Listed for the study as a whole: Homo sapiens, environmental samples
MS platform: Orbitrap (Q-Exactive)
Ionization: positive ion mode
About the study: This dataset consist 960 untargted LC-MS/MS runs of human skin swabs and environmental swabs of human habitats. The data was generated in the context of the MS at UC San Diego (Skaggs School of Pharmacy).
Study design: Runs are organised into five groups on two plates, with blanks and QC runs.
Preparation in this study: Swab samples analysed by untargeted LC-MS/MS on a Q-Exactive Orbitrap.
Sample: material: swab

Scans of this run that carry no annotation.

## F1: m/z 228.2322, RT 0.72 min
113.9653	10
115.9653	9
128.9521	5
163.9404	30
181.9511	19
186.9588	5
200.9209	9
211.1282	7
218.9322	5
228.2359	100

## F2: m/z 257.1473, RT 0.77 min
140.0682	100
197.8944	7
215.9046	6
234.9555	11
253.8850	12
257.1498	9

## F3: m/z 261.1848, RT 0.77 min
84.9611	8
90.9779	5
149.0254	18
205.1248	6
219.8995	5
237.9093	32
238.8979	5
246.9838	4
255.9210	5
261.1847	100

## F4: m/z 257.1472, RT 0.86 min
140.0682	100
141.0733	8
197.8906	12
215.9033	6
217.9626	7
234.9552	10
253.8808	12
257.1510	9

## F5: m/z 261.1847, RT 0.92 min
84.9609	10
92.9251	5
149.0150	5
149.0255	22
205.1254	12
237.9087	41
238.8959	6
255.9222	6
261.1848	100

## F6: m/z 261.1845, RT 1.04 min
81.0862	4
84.9610	6
149.0246	9
237.9118	34
261.1844	100

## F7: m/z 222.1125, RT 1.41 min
113.9653	33
141.9587	37
155.9747	100
156.9825	37
159.9714	47
177.9566	77
178.1229	33
200.0198	28
200.9723	100
222.1161	74

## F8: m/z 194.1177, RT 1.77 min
89.0612	3
107.0495	4
113.9639	6
131.9760	4
135.0459	42
136.0494	4
141.9722	2
149.9636	2
170.9758	4
194.1207	100

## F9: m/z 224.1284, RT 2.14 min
93.0704	22
113.9639	100
131.9743	34
141.9586	71
155.9748	79
159.9691	88
165.0569	31
177.9589	57
200.9723	73
224.1317	99

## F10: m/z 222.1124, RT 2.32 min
113.9640	93
119.0494	31
131.9745	37
141.9587	88
155.9745	94
159.9691	96
177.9564	64
178.1251	36
200.9722	100
222.1160	84

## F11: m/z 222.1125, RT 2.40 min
113.9640	88
119.0494	32
131.9745	35
141.9586	87
155.9747	69
159.9691	100
177.9563	46
178.1226	33
200.9723	73
222.1160	81

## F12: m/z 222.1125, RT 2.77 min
113.9640	82
119.0494	26
131.9743	33
141.9585	77
155.9767	86
156.9826	39
159.9691	89
177.9563	56
200.9722	100
222.1159	77

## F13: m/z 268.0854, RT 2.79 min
189.0452	5
209.0510	4
216.8940	8
227.0585	46
244.8868	16
245.0694	100
246.0770	14
263.0798	51

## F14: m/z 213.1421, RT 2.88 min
84.9608	5
88.0770	15
129.0495	13
131.0287	5
145.0431	21
149.9405	16
176.9400	9
195.1348	15
197.1131	3
213.1418	100

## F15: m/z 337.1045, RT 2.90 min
149.0728	21
193.2396	4
337.1040	100

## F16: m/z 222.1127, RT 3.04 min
113.9640	90
131.9746	34
141.9586	79
155.9747	72
156.9825	30
159.9691	100
177.9563	56
178.1252	29
200.9724	80
222.1162	66

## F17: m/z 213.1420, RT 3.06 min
84.9610	5
88.0770	8
129.0479	17
145.0428	21
149.9406	10
179.1023	5
195.1342	15
197.1131	6
204.9360	5
213.1417	100

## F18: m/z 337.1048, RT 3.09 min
140.0697	4
145.1791	4
149.0732	22
219.7803	5
265.8038	4
296.1528	8
315.8890	6
337.1041	100

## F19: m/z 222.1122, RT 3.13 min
113.9640	74
119.0494	28
131.9759	29
141.9586	76
155.9746	85
156.9828	34
159.9691	100
177.9562	58
178.1251	23
200.9722	81

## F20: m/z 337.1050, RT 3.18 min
149.0727	17
160.0267	5
202.1097	5
246.8125	5
315.8879	5
337.1043	100

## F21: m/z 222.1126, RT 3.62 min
113.9640	93
119.0495	20
131.9744	39
141.9586	71
155.9747	67
156.9847	28
159.9691	100
177.9562	47
200.9724	65
222.1159	61

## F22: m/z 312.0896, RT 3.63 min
84.9612	20
192.9137	23
210.9244	19
215.0391	18
220.9084	17
248.9003	51
266.9108	42
271.0664	24
289.0783	100
307.0874	16

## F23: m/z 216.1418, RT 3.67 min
80.9490	4
92.0540	9
130.0336	3
135.1171	15
153.1293	9
157.0259	20
176.1491	9
194.9456	23
212.9541	3
216.1412	100

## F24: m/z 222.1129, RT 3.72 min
113.9640	79
131.9742	29
141.9585	74
155.9747	59
156.9826	28
159.9691	100
177.9563	47
178.1252	22
200.9722	74
222.1159	51

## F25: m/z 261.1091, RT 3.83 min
84.9610	21
90.9781	100
149.0252	73
214.2188	47
237.9110	27

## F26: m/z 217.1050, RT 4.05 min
80.9489	4
123.0256	4
154.9328	3
154.9444	3
157.0273	5
172.9546	17
190.9652	4
194.9468	19
203.1445	5
217.1046	100

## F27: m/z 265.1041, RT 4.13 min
127.8263	47
207.7550	48
237.1047	100
250.8044	54

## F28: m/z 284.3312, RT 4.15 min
80.9492	2
85.1024	1
163.9313	1
240.2361	8
261.0199	2
261.0461	7
261.1993	1
268.3028	2
284.3308	100

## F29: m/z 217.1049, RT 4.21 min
80.9489	8
113.9653	3
141.0017	6
155.0716	6
157.0271	9
172.9541	13
173.0817	5
194.9456	14
217.1045	100

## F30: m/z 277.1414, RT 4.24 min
80.9492	7
90.9781	26
149.0131	13
149.0235	100
213.9228	56
219.0587	17
231.9356	7
231.9886	5
235.1722	6
236.9418	7

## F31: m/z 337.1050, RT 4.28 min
101.9941	3
135.0846	4
149.0726	6
296.1548	5
337.1046	100

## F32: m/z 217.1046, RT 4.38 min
95.0874	4
111.0455	4
155.0720	4
157.0273	8
172.9544	8
176.9753	4
176.9920	4
194.9461	17
196.9576	4
217.1046	100

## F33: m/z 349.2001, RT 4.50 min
83.0024	5
90.9777	14
223.9075	5
260.2558	5
285.1891	6
349.1990	100

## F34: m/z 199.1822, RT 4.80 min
88.9689	15
100.0761	21
125.0028	16
128.9509	100
135.9455	37
146.9613	81
153.9559	32
158.9613	40
176.9720	20
199.1809	31

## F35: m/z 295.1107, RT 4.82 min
90.9771	43
113.9648	8
158.9661	19
165.0382	8
249.0782	49
250.9413	14
254.0880	15
267.0927	8
272.0941	100
273.0990	12

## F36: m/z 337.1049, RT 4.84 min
83.0863	3
132.9164	3
149.0721	5
209.1565	4
217.1215	3
272.0987	16
296.1521	7
337.1041	100

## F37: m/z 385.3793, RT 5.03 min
95.0868	4
324.2900	5
324.3259	100
325.3292	34
368.3900	12
385.3779	11

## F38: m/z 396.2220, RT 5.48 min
309.1509	22
327.1615	21
333.1569	7
335.1663	32
336.1758	8
337.1822	100
338.1852	32
355.1927	87
356.1962	23
373.1973	12

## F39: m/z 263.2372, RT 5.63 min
81.0704	61
83.0861	41
95.0860	89
97.1016	56
109.1015	61
121.1014	43
135.1168	50
245.2263	36
247.2424	61
263.2409	100

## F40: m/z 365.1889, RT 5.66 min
279.1041	13
281.1197	22
299.1302	26
301.1457	93
302.1491	20
303.1464	18
319.1564	100
320.1593	20
321.1570	18
337.1668	11

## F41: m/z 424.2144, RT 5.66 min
333.1511	6
335.1664	30
336.1686	9
337.1821	100
338.1851	24
339.1842	5
353.1768	7
355.1927	92
356.1956	26
378.2088	4

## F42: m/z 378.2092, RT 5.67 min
89.0602	5
333.1567	8
335.1663	42
336.1756	10
337.1819	100
338.1850	28
353.1767	8
355.1926	89
356.1955	24
378.2106	6

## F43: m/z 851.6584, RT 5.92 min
85.1024	1
87.0453	1
89.0611	2
309.2829	1
567.3879	3
834.5888	1
851.6575	100

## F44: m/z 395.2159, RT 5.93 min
116.9735	35
173.0111	63
174.9922	67
177.0082	41
189.0058	75
313.1734	33
331.1781	100
349.1947	95
349.2410	81
367.2059	37

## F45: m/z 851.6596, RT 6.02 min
85.1025	1
87.0454	1
89.0612	2
133.0871	1
567.3860	4
568.3980	1
851.6567	100

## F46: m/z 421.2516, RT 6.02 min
189.0055	13
335.1660	20
337.1821	21
339.1971	16
355.1929	19
357.2083	100
358.2114	27
359.2093	19
375.2183	48
376.2218	13

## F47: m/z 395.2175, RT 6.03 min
110.0728	33
173.0133	23
174.9926	27
189.0089	24
303.2343	30
327.1670	19
331.1781	46
349.1944	44
349.2413	100
367.2036	18

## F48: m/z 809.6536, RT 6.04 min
89.0610	1
112.0884	3
117.0922	1
133.0870	2
727.3957	9
728.3947	5
729.3887	4
745.4071	1
746.4112	2
809.6476	100

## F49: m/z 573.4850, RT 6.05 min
81.0709	1
85.1028	2
89.0611	3
95.0868	2
107.0867	1
109.1024	1
133.0875	2
509.1483	1
511.1423	1
573.4847	100

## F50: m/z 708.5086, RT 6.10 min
383.1402	27
439.2030	54
495.2653	100
496.2688	49
551.3279	50
552.3314	31
607.3906	45
608.3946	29
663.4533	39
664.4564	32

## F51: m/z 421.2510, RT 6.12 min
335.1657	17
337.1819	19
339.1970	16
355.1928	23
357.2082	100
358.2115	29
359.2091	20
375.2186	48
376.2217	14
377.2209	13

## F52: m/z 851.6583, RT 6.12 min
85.1024	1
89.0610	2
567.3843	4
568.4011	1
851.6567	100

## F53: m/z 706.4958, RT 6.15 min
383.1401	26
439.2032	57
495.2656	100
496.2690	27
551.3282	53
552.3303	15
607.3910	54
608.3932	17
663.4534	46
664.4584	15

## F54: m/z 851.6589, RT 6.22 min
85.1024	1
89.0611	1
133.0870	1
567.3971	3
830.8578	1
851.6572	100

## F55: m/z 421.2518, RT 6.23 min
335.1727	21
337.1828	16
339.1982	14
355.1927	19
357.2085	100
358.2115	24
359.2075	18
375.2181	50
376.2219	13
377.2211	13

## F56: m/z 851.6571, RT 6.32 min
85.1024	1
87.0452	1
89.0608	1
117.0920	2
458.8430	1
542.3863	1
567.3869	4
568.3948	1
681.3093	1
851.6566	100

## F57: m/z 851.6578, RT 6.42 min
89.0607	1
117.0922	1
130.9904	1
309.2806	1
371.2534	1
379.0835	1
449.7482	1
567.3868	5
718.9911	1
851.6566	100

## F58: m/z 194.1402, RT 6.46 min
85.0766	41
97.0764	41
110.0717	71
111.0920	75
112.0873	100
136.0869	81
149.0822	60
153.1133	59
177.1133	60
194.1429	68

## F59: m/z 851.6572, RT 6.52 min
85.1027	1
89.0609	1
110.0732	1
112.0883	1
117.0922	1
311.3007	1
567.3831	6
568.4014	1
677.1624	1
851.6577	100

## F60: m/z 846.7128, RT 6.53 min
75.0453	29
81.0713	30
95.0860	50
97.1025	28
109.1029	26
129.0563	27
131.0719	74
341.3052	100
397.3369	25
471.3684	61

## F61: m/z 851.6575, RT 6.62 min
87.0456	1
89.0604	1
103.0777	1
112.0880	1
133.0870	1
153.1152	1
213.7661	1
567.3858	6
568.3999	2
851.6566	100

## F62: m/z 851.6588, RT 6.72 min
85.0769	1
94.9744	1
112.0885	1
119.9492	1
153.1147	1
363.6593	1
567.3865	7
568.4006	3
851.6570	100

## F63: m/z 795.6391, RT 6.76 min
81.0709	4
85.1022	3
89.0611	5
95.0870	5
117.0922	3
511.2884	3
511.3598	32
512.3641	13
523.4752	9
795.6315	100

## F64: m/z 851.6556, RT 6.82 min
85.1022	1
91.0589	5
153.1149	1
285.0128	2
299.0675	3
355.0754	4
356.0740	2
567.3881	8
568.4003	3
851.6572	100

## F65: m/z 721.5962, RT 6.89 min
437.3238	3
721.5947	100

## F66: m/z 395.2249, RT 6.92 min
116.9734	20
158.9968	21
173.0132	51
174.9922	58
177.0079	22
189.0056	100
331.1775	100
333.1771	21
349.1940	57
349.2406	89

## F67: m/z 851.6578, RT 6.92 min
85.1022	2
89.0608	2
117.0924	1
153.1151	1
285.1330	1
297.2825	1
311.2974	2
567.3847	9
568.3979	3
851.6575	100

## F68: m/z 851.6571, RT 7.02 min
85.1026	1
89.0611	2
112.0883	2
285.0128	1
285.1343	2
297.2815	2
311.3026	1
567.3881	12
568.4011	6
851.6572	100

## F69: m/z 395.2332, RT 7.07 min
173.0125	19
174.9919	63
177.0082	18
189.0058	62
313.1701	16
331.1778	94
333.1785	36
349.1942	77
349.2407	100
351.1898	32

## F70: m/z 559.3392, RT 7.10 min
127.0229	6
128.9229	7
149.0962	6
204.9539	9
222.9645	78
279.0270	100
280.0301	13
281.0284	7
283.2628	14
335.0895	18

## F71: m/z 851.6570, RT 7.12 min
85.1024	1
89.0611	1
91.0586	2
112.0877	2
153.1150	1
175.1346	1
355.0741	1
567.3868	16
568.3867	6
851.6578	100

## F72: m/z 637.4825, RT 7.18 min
177.1297	21
233.1902	74
295.1737	18
349.2183	26
395.2284	19
433.2818	22
451.2919	15
563.4089	38
619.4715	100
620.4730	57

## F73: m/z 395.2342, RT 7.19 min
173.0133	36
174.9925	51
177.0079	42
189.0085	48
331.1784	71
349.1940	63
349.2411	100
350.2424	18
351.1908	18
367.2053	17

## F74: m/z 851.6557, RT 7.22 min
87.0453	2
115.1132	2
117.0924	4
173.1558	2
283.1184	3
285.1347	2
311.2972	1
567.3871	20
568.3898	8
851.6575	100

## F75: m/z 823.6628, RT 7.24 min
117.0920	1
126.1035	1
171.9751	1
188.8999	1
504.1887	1
548.0273	1
554.3501	1
567.4031	1
722.9696	1
823.6631	100

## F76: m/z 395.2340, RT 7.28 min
173.0130	39
174.9924	33
177.0079	29
189.0054	52
303.2328	15
331.1838	50
349.1947	50
349.2411	100
350.2433	16
351.1870	26

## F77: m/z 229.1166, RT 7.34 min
106.0404	11
110.0717	11
147.0684	36
147.0809	20
148.0886	15
149.0822	12
187.0979	34
188.0936	13
188.1083	100
189.1132	17

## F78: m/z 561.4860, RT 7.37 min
82.1082	3
92.9375	3
95.0613	3
112.0883	4
112.0968	3
371.1348	4
561.4854	100

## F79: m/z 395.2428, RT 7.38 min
112.0884	3
174.9926	11
189.0079	10
203.0226	4
303.2346	10
331.1844	15
349.1937	14
349.2415	33
350.2442	10
395.2407	100

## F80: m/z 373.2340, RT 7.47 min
90.9771	70
110.0727	4
327.2270	100
328.2357	22
373.2370	27

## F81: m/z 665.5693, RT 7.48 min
115.0762	20
171.0155	30
279.0614	30
291.0254	21
311.2964	64
357.2668	92
401.2940	100
608.2768	24

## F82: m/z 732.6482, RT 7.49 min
85.1024	1
89.9232	1
424.0866	1
484.2604	1
646.7721	1
664.1608	1
732.6477	100

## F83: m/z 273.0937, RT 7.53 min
110.0730	9
112.0886	10
146.9998	9
150.1047	11
165.0085	29
167.0068	14
174.0086	32
176.0070	16
232.0728	7
273.0939	100

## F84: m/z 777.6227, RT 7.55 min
87.0451	1
99.0816	1
115.0770	2
117.0927	4
175.1355	2
233.1799	1
444.3865	1
493.3519	1
777.6204	100

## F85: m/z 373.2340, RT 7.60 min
90.9771	71
327.1924	7
327.2268	100
328.2300	24
373.2385	22

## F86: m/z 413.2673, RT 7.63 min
85.0769	10
90.9781	100
95.0869	16
299.1994	16
301.1449	47
327.2332	85
373.2381	51
396.4242	18

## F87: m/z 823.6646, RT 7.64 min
77.8818	1
102.9476	1
213.2033	1
236.1459	1
257.2794	1
282.8831	1
464.1431	1
511.3683	1
522.6378	1
823.6628	100

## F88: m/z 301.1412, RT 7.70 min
85.0771	8
90.9780	8
97.0768	9
110.0729	8
112.0883	12
163.0990	10
211.1278	8
217.1221	7
261.1867	19
301.1455	100

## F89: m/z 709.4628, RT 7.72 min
279.0602	11
323.0865	15
357.2611	31
401.2872	26
445.3141	14
489.3387	8
686.7991	9
687.1371	21
687.4700	14
709.4625	100

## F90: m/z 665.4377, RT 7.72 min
90.9780	5
279.0596	8
311.2941	12
313.2348	15
323.0854	11
357.2608	27
358.2638	6
401.2874	19
445.3140	10
665.4363	100

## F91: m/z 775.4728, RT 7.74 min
90.9771	2
158.9660	2
226.9552	3
357.2611	3
401.2947	2
415.1913	1
707.4161	3
707.9128	3
708.4367	1
775.4712	100

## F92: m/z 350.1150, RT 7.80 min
159.9713	6
227.0355	7
228.0194	5
268.0343	5
268.0616	100
269.0645	14
270.0598	35
309.0879	41
310.0961	7
311.0863	14

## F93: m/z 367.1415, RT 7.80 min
90.9781	38
268.0614	100
270.0604	34
302.8225	29
309.0878	62
311.0857	28
317.8787	18
338.8028	49
340.8007	54
358.8196	24

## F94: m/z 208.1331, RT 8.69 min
84.9611	12
107.0506	11
149.0598	65
150.0654	5
174.9863	7
184.9693	54
185.9280	21
192.1048	11
203.9383	100
208.1364	61

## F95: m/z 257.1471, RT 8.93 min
140.0683	100
141.0735	10
197.8934	6
215.9049	7
217.9625	6
234.9553	12
253.8807	11
257.1505	7
